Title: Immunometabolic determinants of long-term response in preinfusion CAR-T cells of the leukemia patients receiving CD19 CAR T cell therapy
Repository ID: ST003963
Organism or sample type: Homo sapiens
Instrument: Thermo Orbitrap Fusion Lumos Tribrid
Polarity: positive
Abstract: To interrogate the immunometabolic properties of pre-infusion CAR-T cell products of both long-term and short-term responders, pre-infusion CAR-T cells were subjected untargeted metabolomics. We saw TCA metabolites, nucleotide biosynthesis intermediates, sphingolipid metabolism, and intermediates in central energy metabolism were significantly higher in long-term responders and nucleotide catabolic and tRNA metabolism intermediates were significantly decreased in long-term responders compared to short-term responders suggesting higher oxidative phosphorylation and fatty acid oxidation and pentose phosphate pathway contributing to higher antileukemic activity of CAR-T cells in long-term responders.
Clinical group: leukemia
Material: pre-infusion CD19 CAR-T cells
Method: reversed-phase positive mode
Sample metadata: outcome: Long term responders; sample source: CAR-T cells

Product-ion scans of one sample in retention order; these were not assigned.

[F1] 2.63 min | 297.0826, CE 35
	281.052:100
	283.031:82
	267.000:79
	73.047:31
	225.043:24
	91.057:22
	265.020:22
	227.023:5
	229.002:4
	209.012:4

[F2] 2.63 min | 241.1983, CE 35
	93.036:100
	75.026:71
	241.199:39
	115.057:9
	225.043:8
	213.167:7
	222.984:4
	204.973:4
	181.026:3

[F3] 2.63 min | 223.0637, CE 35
	209.012:100
	211.009:80
	179.017:27
	73.047:15
	207.032:12
	91.057:12
	197.027:9
	178.010:7
	93.037:6
	191.001:6

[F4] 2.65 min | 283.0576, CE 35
	179.017:100
	268.979:54
	197.027:43
	178.011:29
	161.006:16
	56.965:15
	113.994:15
	160.000:14
	132.005:13
	283.058:8

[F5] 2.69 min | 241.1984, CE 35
	93.037:100
	75.026:78
	241.199:35
	222.984:9
	225.043:8
	115.057:8
	213.167:6
	131.982:5
	204.973:5

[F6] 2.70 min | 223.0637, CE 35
	209.012:100
	211.009:67
	179.017:39
	197.027:14
	73.047:12
	178.010:10
	207.032:10
	132.005:9
	91.057:9
	113.994:8

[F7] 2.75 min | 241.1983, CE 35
	93.036:100
	75.026:76
	241.199:44
	115.057:8
	225.043:8
	213.167:6
	222.984:6
	204.973:6
	131.982:4
	118.942:3

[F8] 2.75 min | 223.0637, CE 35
	209.012:100
	211.009:82
	179.017:48
	197.027:17
	178.010:17
	91.057:16
	56.965:15
	73.047:14
	132.005:10
	207.032:10

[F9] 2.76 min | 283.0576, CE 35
	179.017:100
	268.979:68
	197.027:63
	178.010:35
	56.965:16
	196.021:14
	132.005:13
	161.006:12
	113.994:12
	283.058:12

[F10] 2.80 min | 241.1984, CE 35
	93.036:100
	75.026:80
	241.199:37
	115.057:10
	213.167:8
	225.043:6
	119.052:3

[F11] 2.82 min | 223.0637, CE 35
	209.012:100
	211.009:73
	73.047:15
	207.032:10
	91.057:10
	179.017:9
	93.037:6
	192.998:6
	191.001:6
	75.026:6

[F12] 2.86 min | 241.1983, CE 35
	93.036:100
	75.026:81
	241.199:40
	213.167:9
	115.057:8
	225.043:8

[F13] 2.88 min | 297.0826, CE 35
	281.052:100
	283.031:85
	267.000:77
	73.047:30
	225.043:25
	265.020:23
	91.057:22
	229.002:5
	227.023:5
	209.012:4

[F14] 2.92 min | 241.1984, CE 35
	93.036:100
	75.026:67
	241.199:39
	115.057:9
	225.043:8
	213.167:6
	59.031:3

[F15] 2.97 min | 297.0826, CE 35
	283.031:100
	267.000:73
	91.058:28
	225.043:24
	281.051:23
	73.047:22
	227.023:7
	265.020:6
	229.002:5
	285.010:3

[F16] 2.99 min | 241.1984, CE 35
	93.037:100
	75.026:80
	241.199:39
	115.057:10
	225.043:9
	213.167:7
	169.933:4
	95.085:3

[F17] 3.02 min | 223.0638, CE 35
	209.012:100
	211.009:79
	91.057:18
	73.047:16
	207.032:13
	93.036:10
	75.026:8
	95.085:7
	151.024:5
	169.035:4

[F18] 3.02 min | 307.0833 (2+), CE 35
	130.050:100
	84.044:97
	231.044:47
	177.033:35
	355.074:33
	235.021:18
	179.049:17
	131.045:15
	76.039:14
	257.077:13

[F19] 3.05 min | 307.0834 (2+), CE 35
	130.050:100
	84.044:97
	231.044:39
	177.033:31
	355.075:27
	235.021:19
	179.049:19
	131.045:14
	162.022:14
	76.039:12

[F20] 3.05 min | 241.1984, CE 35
	93.036:100
	75.026:80
	241.199:44
	115.057:9
	225.043:8
	213.167:6
	55.054:3

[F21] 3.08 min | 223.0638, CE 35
	209.012:100
	211.009:80
	207.032:11
	73.047:10
	91.057:9
	191.001:6
	93.037:6
	75.026:5
	151.024:4
	212.988:3

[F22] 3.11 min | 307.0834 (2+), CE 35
	130.050:100
	84.044:93
	231.044:41
	355.074:32
	177.033:30
	179.049:18
	235.021:17
	243.044:13
	131.045:12
	162.022:11

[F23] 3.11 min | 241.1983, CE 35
	93.037:100
	75.026:79
	241.199:40
	225.043:9
	115.057:7
	213.167:6

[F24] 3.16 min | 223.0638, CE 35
	209.012:100
	211.009:80
	207.032:12
	73.047:11
	91.057:9
	75.026:6
	93.037:6
	191.001:6
	192.998:4
	95.085:4

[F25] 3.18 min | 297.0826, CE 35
	283.031:100
	267.000:91
	281.051:43
	73.047:30
	91.057:28
	225.043:26
	265.020:10
	227.023:7
	229.002:5
	223.028:3

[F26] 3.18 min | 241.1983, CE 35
	93.037:100
	75.026:74
	241.199:36
	225.043:8
	115.057:8
	213.167:7

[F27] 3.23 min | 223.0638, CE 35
	209.012:100
	211.009:69
	73.047:14
	91.057:12
	207.032:10
	93.037:8
	191.001:6
	75.026:5
	192.998:5
	95.086:4

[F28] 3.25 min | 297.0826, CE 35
	283.031:100
	267.000:79
	281.051:42
	91.057:26
	225.043:25
	73.047:25
	265.020:11
	229.002:5
	227.023:5
	285.010:3

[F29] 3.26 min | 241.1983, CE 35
	93.036:100
	75.026:73
	241.199:37
	225.043:9
	115.057:8
	213.167:6

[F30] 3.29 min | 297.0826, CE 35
	281.052:100
	283.031:78
	267.000:75
	73.047:26
	225.043:25
	265.020:23
	91.057:21
	229.002:5
	227.023:5
	209.012:3

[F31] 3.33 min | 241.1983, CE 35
	93.037:100
	75.026:71
	241.199:42
	115.057:9
	225.043:9
	213.167:7

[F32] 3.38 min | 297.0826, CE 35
	283.031:100
	266.999:69
	91.057:25
	225.043:22
	73.047:21
	281.051:20
	265.020:6
	227.023:5
	229.002:4
	285.010:4

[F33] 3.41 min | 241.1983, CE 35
	93.037:100
	75.026:74
	241.199:38
	225.043:9
	115.057:8
	213.167:7

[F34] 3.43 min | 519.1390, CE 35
	299.062:100
	281.051:35
	149.045:34
	415.038:21
	344.977:21
	167.055:19
	73.047:16
	91.057:12
	359.029:11
	283.031:10

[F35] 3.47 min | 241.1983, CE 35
	93.036:100
	75.026:69
	241.199:37
	225.043:9
	115.057:8
	213.167:6

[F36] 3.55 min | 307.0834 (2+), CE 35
	130.050:100
	84.044:86
	231.044:35
	177.033:29
	355.075:25
	235.021:19
	179.049:15
	131.045:13
	243.044:12
	162.022:11

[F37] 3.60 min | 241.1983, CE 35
	93.037:100
	75.026:82
	241.199:46
	225.043:9
	115.057:9
	213.167:5
	81.070:3

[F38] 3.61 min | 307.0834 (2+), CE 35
	130.050:100
	84.044:91
	231.044:44
	355.075:31
	177.033:30
	235.021:20
	179.049:16
	162.022:13
	76.039:12
	243.044:12

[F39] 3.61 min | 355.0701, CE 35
	286.010:100
	91.057:94
	73.047:70
	285.010:42
	269.979:31
	92.057:18
	268.979:15
	74.046:13
	92.061:12
	74.050:9

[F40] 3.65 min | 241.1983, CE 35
	93.037:100
	75.026:54
	241.199:38
	115.057:7
	213.167:7
	225.043:6

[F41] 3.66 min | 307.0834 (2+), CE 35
	130.050:100
	84.044:89
	231.044:39
	355.075:31
	177.033:29
	235.021:19
	179.049:16
	76.039:12
	131.045:12
	243.044:11

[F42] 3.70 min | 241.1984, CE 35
	93.036:100
	75.026:75
	241.199:39
	115.057:8
	225.043:8
	213.167:6
	169.933:4
	119.052:3

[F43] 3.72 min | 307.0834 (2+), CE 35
	130.050:100
	84.044:94
	231.044:39
	177.033:30
	355.075:29
	235.021:21
	179.049:16
	185.038:14
	131.045:13
	76.039:13

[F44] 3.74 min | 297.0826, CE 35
	283.031:100
	267.000:74
	281.052:39
	73.047:26
	91.057:24
	225.043:23
	265.020:11
	227.023:6
	229.002:5
	223.028:3

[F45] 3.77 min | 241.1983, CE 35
	93.036:100
	75.026:74
	241.199:43
	115.057:7
	225.043:7
	213.167:6
	169.933:3

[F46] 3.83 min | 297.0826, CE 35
	281.051:100
	283.031:83
	266.999:83
	73.047:35
	225.043:25
	91.057:24
	265.020:23
	229.002:5
	227.022:5
	209.012:5

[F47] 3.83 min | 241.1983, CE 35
	93.036:100
	75.026:79
	241.199:42
	115.057:7
	225.043:7
	213.167:6

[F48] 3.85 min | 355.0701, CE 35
	286.011:100
	91.057:92
	73.047:62
	285.010:38
	269.979:29
	92.057:18
	268.979:15
	92.061:12
	74.046:12
	74.050:8

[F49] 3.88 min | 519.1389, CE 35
	299.062:100
	281.051:35
	149.045:31
	344.977:27
	167.055:24
	415.037:23
	283.031:13
	73.047:12
	359.029:10
	91.057:8

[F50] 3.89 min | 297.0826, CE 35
	283.031:100
	267.000:75
	281.052:48
	91.057:25
	73.047:25
	225.043:25
	265.020:11
	227.023:6
	229.002:5
	285.010:3

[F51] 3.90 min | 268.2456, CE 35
	136.062:100
	91.057:19
	77.042:19
	93.036:17
	75.026:15
	59.031:15
	245.230:14
	73.047:14
	105.073:6
	61.010:6

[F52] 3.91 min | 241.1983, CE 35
	93.037:100
	75.026:70
	241.199:45
	115.057:8
	213.167:8
	225.043:8
	169.933:5

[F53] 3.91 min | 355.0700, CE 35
	286.010:100
	91.057:96
	73.047:64
	285.010:40
	269.979:31
	92.057:17
	268.979:14
	92.061:12
	74.046:11
	74.050:8

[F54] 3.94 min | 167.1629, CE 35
	167.163:100
	121.158:49
	126.137:9
	109.110:6
	151.024:5
	61.092:5
	65.087:5
	149.045:4
	149.153:4
	150.137:4

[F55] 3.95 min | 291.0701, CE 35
	159.028:100
	291.070:11

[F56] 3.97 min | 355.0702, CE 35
	91.057:100
	286.010:92
	73.047:71
	285.010:38
	269.979:28
	92.057:18
	268.978:14
	74.046:13
	92.061:12
	74.050:8

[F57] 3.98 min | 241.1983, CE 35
	93.036:100
	75.026:74
	241.199:44
	115.057:7
	213.167:6

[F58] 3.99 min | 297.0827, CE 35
	281.051:100
	283.031:88
	266.999:82
	73.047:32
	225.043:28
	91.057:24
	265.020:24
	229.002:5
	227.023:4
	223.028:3

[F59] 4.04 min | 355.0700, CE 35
	286.010:100
	91.057:84
	73.047:77
	285.010:42
	269.979:31
	92.057:15
	268.979:15
	74.046:12
	74.050:10
	92.061:9

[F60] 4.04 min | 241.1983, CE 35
	93.036:100
	75.026:71
	241.199:33
	115.057:7
	213.167:7
	119.052:3

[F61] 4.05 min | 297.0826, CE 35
	281.052:100
	283.031:77
	267.000:75
	73.047:27
	225.043:27
	91.057:21
	265.020:20
	229.002:6
	209.012:3
	227.022:3

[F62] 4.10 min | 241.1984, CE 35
	93.037:100
	75.026:80
	241.199:37
	115.057:7
	213.167:5
	77.042:3

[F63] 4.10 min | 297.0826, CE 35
	283.031:100
	281.051:99
	266.999:94
	73.047:38
	91.057:27
	225.043:24
	265.020:19
	227.023:5
	279.233:5
	229.001:5

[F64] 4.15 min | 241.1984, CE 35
	93.037:100
	75.026:60
	241.199:33
	115.057:7
	213.167:6
	119.052:4

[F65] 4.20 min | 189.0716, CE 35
	72.044:100
	189.072:85
	56.049:32
	52.001:31
	171.085:30
	83.996:28
	55.056:28
	81.100:28
	78.939:27
	51.941:26

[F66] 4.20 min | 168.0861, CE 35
	122.088:100
	105.061:18
	121.084:16
	104.058:4

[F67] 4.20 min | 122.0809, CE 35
	105.061:100
	93.061:16
	96.052:15
	97.056:10
	78.042:10
	79.054:8
	95.076:8
	79.045:6
	95.049:5
	104.057:5

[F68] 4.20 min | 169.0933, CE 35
	121.084:100
	123.091:51
	104.058:21
	122.088:18
	106.064:11
	105.061:5
	94.073:3

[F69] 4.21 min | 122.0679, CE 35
	105.061:100
	96.053:17
	93.061:14
	79.054:9
	104.058:9
	97.056:9
	95.077:9
	78.042:8
	94.074:7
	79.045:5

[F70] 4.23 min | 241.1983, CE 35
	93.036:100
	75.026:69
	241.199:43
	213.167:7
	115.057:6
	119.052:3

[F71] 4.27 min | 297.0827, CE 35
	281.051:100
	267.000:79
	283.031:75
	73.047:32
	225.043:24
	91.057:19
	265.020:18
	256.264:7
	135.102:5

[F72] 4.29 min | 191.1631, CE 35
	191.163:100
	84.067:57
	83.060:18
	65.087:4
	116.966:2
	167.977:2

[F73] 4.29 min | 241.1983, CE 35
	93.037:100
	75.026:75
	241.199:38
	115.057:7
	213.167:6

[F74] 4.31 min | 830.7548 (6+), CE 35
	830.761:100
	226.119:3
	240.135:2
	827.927:2
	936.481:2
	823.429:2
	777.901:2
	935.980:2
	749.388:2
	1005.455:2

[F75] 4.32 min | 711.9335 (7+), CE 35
	711.938:100
	813.250:71
	813.585:49
	813.084:49
	813.417:45
	830.910:43
	831.409:42
	709.650:37
	664.548:35
	710.079:34

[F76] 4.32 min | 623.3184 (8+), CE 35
	697.216:100
	697.359:99
	697.502:99
	697.073:84
	621.195:54
	621.320:49
	621.070:48
	620.944:45
	623.321:31
	697.646:30

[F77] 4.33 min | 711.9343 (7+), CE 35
	813.418:100
	813.251:56
	813.753:54
	830.912:52
	813.586:52
	709.794:50
	831.411:48
	709.937:46
	664.548:46
	813.086:46

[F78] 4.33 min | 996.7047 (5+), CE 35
	996.715:100
	226.120:4
	993.112:3
	993.510:3
	244.131:2
	975.704:2
	240.135:2
	830.920:2
	993.316:2
	1660.817:2

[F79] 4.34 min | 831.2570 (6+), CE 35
	831.257:100
	226.119:6
	240.135:5
	777.897:5
	778.395:4
	827.757:4
	828.087:4
	778.149:4
	828.259:4
	823.932:4

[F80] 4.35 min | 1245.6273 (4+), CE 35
	1245.633:100
	226.119:3
	1660.802:2
	244.130:2
	1661.817:2
	1229.621:2
	1241.130:2
	1241.390:2
	1219.378:2
	1241.873:1

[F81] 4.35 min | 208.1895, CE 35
	71.060:100
	84.960:27
	184.969:7
	121.084:5
	174.985:5
	138.136:4
	208.190:4
	102.970:4
	143.997:3
	125.986:3

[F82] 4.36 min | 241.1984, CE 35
	93.037:100
	75.026:75
	241.199:37
	115.057:7
	213.167:5
	59.031:3
	95.085:3

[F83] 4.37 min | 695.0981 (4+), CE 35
	695.099:100
	199.180:12
	851.407:6
	658.336:6
	628.258:6
	658.589:5
	887.428:4
	691.093:4
	840.416:4
	368.121:4

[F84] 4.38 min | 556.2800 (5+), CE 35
	662.777:100
	556.282:85
	670.883:80
	663.278:64
	671.384:57
	621.348:46
	621.849:43
	671.884:32
	719.319:29
	199.181:28

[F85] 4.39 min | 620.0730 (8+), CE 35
	620.074:100
	692.219:76
	692.362:73
	692.648:56
	692.075:51
	692.505:47
	676.036:28
	707.215:23
	178.281:20
	675.869:18

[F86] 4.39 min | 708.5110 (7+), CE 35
	708.512:100
	888.465:7
	887.964:7
	788.227:5
	902.358:4
	774.220:4
	788.423:3
	788.627:3
	569.257:3
	226.119:3

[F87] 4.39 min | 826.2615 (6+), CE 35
	826.263:100
	178.282:8
	887.963:7
	888.466:6
	985.281:5
	902.357:5
	985.530:4
	226.119:4
	888.966:3
	919.878:3

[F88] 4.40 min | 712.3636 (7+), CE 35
	712.363:100
	813.249:26
	178.281:17
	709.648:15
	813.581:14
	830.905:12
	813.416:11
	709.791:11
	658.948:10
	813.079:9

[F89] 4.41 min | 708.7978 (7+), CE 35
	708.798:100
	788.427:15
	888.463:12
	788.628:12
	811.245:9
	887.965:9
	788.227:8
	810.844:7
	902.358:7
	811.045:6

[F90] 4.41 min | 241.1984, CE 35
	93.037:100
	75.026:73
	241.199:40
	115.057:10
	213.167:6
	119.052:3

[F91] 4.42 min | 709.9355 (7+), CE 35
	709.944:100
	810.753:17
	810.586:16
	810.419:14
	830.908:12
	810.920:12
	831.410:11
	707.513:11
	661.349:9
	655.750:8

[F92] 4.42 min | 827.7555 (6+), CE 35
	226.119:100
	830.904:99
	831.406:97
	773.899:72
	240.135:66
	774.149:64
	825.262:60
	213.088:60
	936.479:57
	825.427:49

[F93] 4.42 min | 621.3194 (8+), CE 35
	695.218:100
	694.934:92
	695.076:83
	694.791:74
	619.321:47
	619.072:45
	618.947:38
	619.197:37
	694.649:28
	621.322:27

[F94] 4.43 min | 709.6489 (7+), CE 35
	810.754:100
	810.920:98
	810.586:95
	810.419:78
	830.909:64
	831.411:63
	707.653:61
	655.951:55
	707.367:54
	707.510:54

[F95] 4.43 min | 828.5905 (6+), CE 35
	828.589:100
	226.119:9
	830.905:8
	831.408:8
	773.899:6
	774.149:6
	240.135:5
	826.435:5
	936.478:5
	213.087:5

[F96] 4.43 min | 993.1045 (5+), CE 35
	226.119:100
	240.135:48
	213.087:44
	244.130:42
	1148.600:41
	990.116:40
	990.310:37
	989.914:36
	990.520:36
	1148.349:35

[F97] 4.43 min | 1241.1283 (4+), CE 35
	1241.138:100
	1531.120:20
	226.119:19
	1531.454:17
	1530.787:14
	1660.806:10
	244.130:10
	213.088:10
	1237.383:10
	1237.134:9

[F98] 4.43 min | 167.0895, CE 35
	121.084:100
	104.058:20
	84.960:14
	94.073:3

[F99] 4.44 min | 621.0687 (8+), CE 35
	694.788:100
	695.217:79
	695.074:73
	694.931:63
	619.319:47
	618.944:37
	694.644:37
	619.069:32
	695.361:31
	619.195:31

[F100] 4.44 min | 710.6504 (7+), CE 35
	810.752:100
	810.919:93
	710.652:93
	707.508:63
	831.410:56
	811.086:53
	661.749:52
	661.549:51
	810.585:50
	707.794:50

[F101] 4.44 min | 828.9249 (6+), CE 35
	828.925:100
	226.119:28
	831.407:24
	825.754:18
	240.135:17
	830.907:16
	774.148:16
	774.399:15
	826.934:15
	244.130:15

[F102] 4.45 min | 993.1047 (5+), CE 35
	993.115:100
	226.119:10
	178.284:6
	240.135:6
	244.130:6
	213.088:6
	990.302:5
	1148.349:5
	972.504:5
	1148.601:5

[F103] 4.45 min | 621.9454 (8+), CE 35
	694.930:100
	695.073:77
	619.068:50
	619.193:33
	694.786:30
	695.216:22
	695.359:21
	619.318:18
	690.931:17
	655.948:16

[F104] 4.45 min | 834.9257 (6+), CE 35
	834.929:100
	178.283:6
	832.091:6
	226.119:5
	832.426:5
	832.262:3
	831.920:3
	830.908:3
	244.130:3
	831.411:2

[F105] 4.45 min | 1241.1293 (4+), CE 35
	1241.137:100
	226.119:8
	1531.125:8
	1530.789:8
	1237.133:5
	1660.809:5
	1531.459:4
	213.087:4
	1237.386:4
	1236.885:4

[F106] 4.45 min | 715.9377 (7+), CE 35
	715.942:100
	817.423:12
	830.909:10
	669.554:8
	817.591:8
	817.257:8
	831.410:7
	713.226:7
	817.758:7
	713.653:7

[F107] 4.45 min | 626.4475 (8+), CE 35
	701.077:100
	700.647:97
	700.790:92
	700.934:85
	624.447:52
	624.071:47
	624.196:39
	178.284:39
	624.321:38
	701.220:31

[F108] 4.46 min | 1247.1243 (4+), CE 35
	1247.135:100
	1538.458:5
	226.120:5
	1538.792:4
	178.290:3
	213.088:3
	1538.121:3
	1242.886:3
	244.130:3
	1242.627:2

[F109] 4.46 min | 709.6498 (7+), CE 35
	707.792:100
	811.084:97
	707.935:86
	810.917:84
	811.251:83
	708.078:55
	831.405:45
	661.948:42
	811.418:39
	655.949:38

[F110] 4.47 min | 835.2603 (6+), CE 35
	835.263:100
	832.260:8
	178.289:7
	832.423:6
	226.119:5
	831.411:5
	830.907:5
	213.087:4
	832.094:4
	831.921:3

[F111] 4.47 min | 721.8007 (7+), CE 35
	721.802:100
	832.094:76
	832.260:75
	831.925:62
	832.427:46
	832.594:42
	830.261:32
	829.925:25
	830.093:19
	830.913:18

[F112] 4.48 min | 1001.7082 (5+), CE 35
	1001.713:100
	226.119:5
	998.707:4
	998.309:3
	178.283:3
	998.108:3
	1158.848:3
	213.087:3
	244.130:2
	997.902:2

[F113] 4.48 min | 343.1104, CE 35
	209.043:100
	191.033:60
	343.111:36
	146.039:27
	227.054:17
	173.022:13
	164.050:12

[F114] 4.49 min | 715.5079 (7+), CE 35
	715.510:100
	817.422:40
	817.588:39
	713.366:34
	830.906:29
	713.224:29
	831.408:27
	817.254:27
	669.753:20
	713.081:20

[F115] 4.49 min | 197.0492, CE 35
	197.049:100
	95.085:8
	134.045:7
	179.039:7
	81.070:6
	62.982:6
	113.082:6
	93.070:5
	85.028:5
	99.044:4

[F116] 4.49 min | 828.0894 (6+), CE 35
	828.091:100
	178.285:7
	226.119:4
	830.904:3
	831.407:3
	240.135:3
	825.089:3
	936.477:3
	213.087:3
	244.129:2

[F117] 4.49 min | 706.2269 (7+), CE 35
	706.228:100
	886.363:8
	887.965:7
	888.466:7
	788.428:6
	788.227:6
	569.258:4
	788.628:4
	774.020:4
	774.220:3

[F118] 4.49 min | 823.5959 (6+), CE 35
	823.603:100
	887.967:6
	888.469:6
	886.366:5
	226.119:4
	985.035:4
	985.286:3
	967.526:3
	888.971:3
	967.277:3
